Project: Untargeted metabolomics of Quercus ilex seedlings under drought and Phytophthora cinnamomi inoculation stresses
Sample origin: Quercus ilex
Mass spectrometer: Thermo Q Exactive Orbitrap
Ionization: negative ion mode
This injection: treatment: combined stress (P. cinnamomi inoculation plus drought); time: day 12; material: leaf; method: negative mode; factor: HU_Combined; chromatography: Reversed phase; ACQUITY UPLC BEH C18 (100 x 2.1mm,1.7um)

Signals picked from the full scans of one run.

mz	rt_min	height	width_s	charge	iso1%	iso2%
235.9260	0.06	9.2e6	22	-	-	-
112.9855	0.09	3.0e8	4	1	2	-
96.9695	0.09	7.2e7	3	-	-	-
96.9695	0.11	7.3e7	3	-	-	-
91.0036	0.15	7.2e6	9	-	-	-
112.9855	0.16	3.1e8	4	1	2	-
96.9695	0.18	8.2e7	5	-	-	-
164.9569	0.18	1.1e7	22	-	-	-
96.9695	0.26	7.3e7	3	-	-	-
91.0036	0.26	7.4e6	13	-	-	-
113.9887	0.26	7.3e6	3	-	-	-
112.9855	0.28	3.2e8	3	1	2	-
96.9695	0.31	7.2e7	2	-	-	-
96.9695	0.33	7.0e7	4	-	-	-
112.9855	0.36	3.3e8	3	1	2	-
210.9500	0.38	1.1e7	1	1	12	15
114.9884	0.40	7.9e6	2	1	13	17
272.9591	0.41	2.8e8	3	1	26	27
158.9785	0.41	2.0e8	3	1	12	14
386.9395	0.41	5.4e7	3	-	-	-
288.9366	0.41	3.3e7	3	1	14	13
174.9560	0.41	2.9e7	3	1	3	1
387.9404	0.41	2.4e7	3	-	-	-
402.9168	0.41	2.4e7	3	1	30	29
388.9364	0.41	2.2e7	3	1	28	11
130.9836	0.41	1.9e7	3	1	2	14
500.9199	0.41	1.2e7	2	-	-	-
516.8969	0.41	9.3e6	2	1	43	41
502.9178	0.41	7.3e6	2	1	45	21
244.9639	0.41	1.2e7	3	1	25	27
303.9118	0.41	1.2e7	3	1	24	14
340.9461	0.42	1.4e7	3	1	28	29
178.9778	0.42	6.7e7	1	1	3	28
206.9727	0.42	2.8e7	1	1	4	-
152.9785	0.42	8.6e6	1	-	-	-
150.9828	0.42	8.6e6	1	-	-	-
226.9661	0.43	3.2e7	1	-	-	-
242.9397	0.43	2.0e7	2	1	13	21
310.9273	0.43	1.4e7	2	1	14	20
378.9147	0.43	8.5e6	1	1	17	21
440.8819	0.43	7.4e6	1	-	-	-
394.8886	0.43	1.3e7	1	1	17	28
326.9012	0.43	1.1e7	1	1	15	27
410.8627	0.43	9.1e6	1	1	16	34
128.9595	0.44	1.0e8	2	1	2	7
280.9083	0.44	2.3e7	1	1	4	15
296.8822	0.44	1.9e7	1	1	4	20
364.8696	0.44	1.7e7	1	1	5	20
264.9344	0.44	1.4e7	2	1	4	7
196.9469	0.44	1.3e7	2	1	4	8
348.8957	0.44	1.1e7	1	1	5	14
380.8436	0.44	9.8e6	1	-	-	-
448.8311	0.44	8.1e6	1	1	8	28
173.1043	0.44	1.7e7	2	1	7	-
212.9209	0.44	7.8e6	2	-	-	-
225.0615	0.45	3.4e8	3	1	8	2
131.0461	0.45	2.4e8	1	1	4	1
112.9856	0.45	1.9e8	3	1	2	-
104.0353	0.45	1.4e7	1	-	-	-
284.0986	0.45	1.2e7	1	-	-	-
96.9695	0.46	8.4e7	1	-	-	-
311.1095	0.46	7.8e7	1	1	12	-
293.0490	0.46	4.4e7	1	1	9	-
145.0617	0.46	4.1e7	1	1	5	-
118.0509	0.46	1.6e7	1	-	-	-
325.1250	0.46	1.3e7	1	-	-	-
298.1141	0.46	1.2e7	1	-	-	-
114.0195	0.46	1.1e7	1	-	-	-
78.9589	0.46	7.7e6	1	-	-	-
116.9284	0.46	7.5e6	3	-	-	-
199.0379	0.46	1.7e8	2	1	7	32
146.0458	0.46	1.6e8	2	1	5	-
275.0540	0.46	1.8e7	1	-	-	-
293.0990	0.46	1.2e7	1	1	12	-
128.0352	0.46	9.6e6	2	-	-	-
215.0328	0.47	1.6e9	2	1	7	33
277.0329	0.47	3.9e8	2	1	7	2
195.0509	0.47	3.7e8	2	1	6	1
193.0352	0.47	8.0e7	2	1	7	3
245.0431	0.47	5.2e7	2	-	-	-
217.0477	0.47	2.1e7	2	-	-	-
247.0403	0.47	1.6e7	2	-	-	-
87.0087	0.47	1.3e7	1	-	-	-
98.9558	0.47	9.0e6	1	-	-	-
337.0540	0.47	8.0e6	2	-	-	-
253.0563	0.47	7.7e6	2	-	-	-
165.0403	0.47	1.7e9	2	1	5	-
237.0615	0.47	2.2e8	1	1	8	2
96.9600	0.47	1.7e8	2	-	-	-
209.0303	0.47	1.1e8	2	1	6	-
353.0894	0.47	1.1e8	1	1	12	7
423.0915	0.47	3.5e7	2	1	14	-
361.0905	0.47	2.9e7	2	1	13	29
352.0930	0.47	2.8e7	1	-	-	-
327.0931	0.47	2.7e7	2	1	12	-
345.1036	0.47	2.7e7	1	-	-	-
367.1048	0.47	2.6e7	1	-	-	-
307.0433	0.47	2.3e7	2	1	10	-
163.0612	0.47	2.1e7	2	1	7	-
239.0771	0.47	1.8e7	2	1	9	-
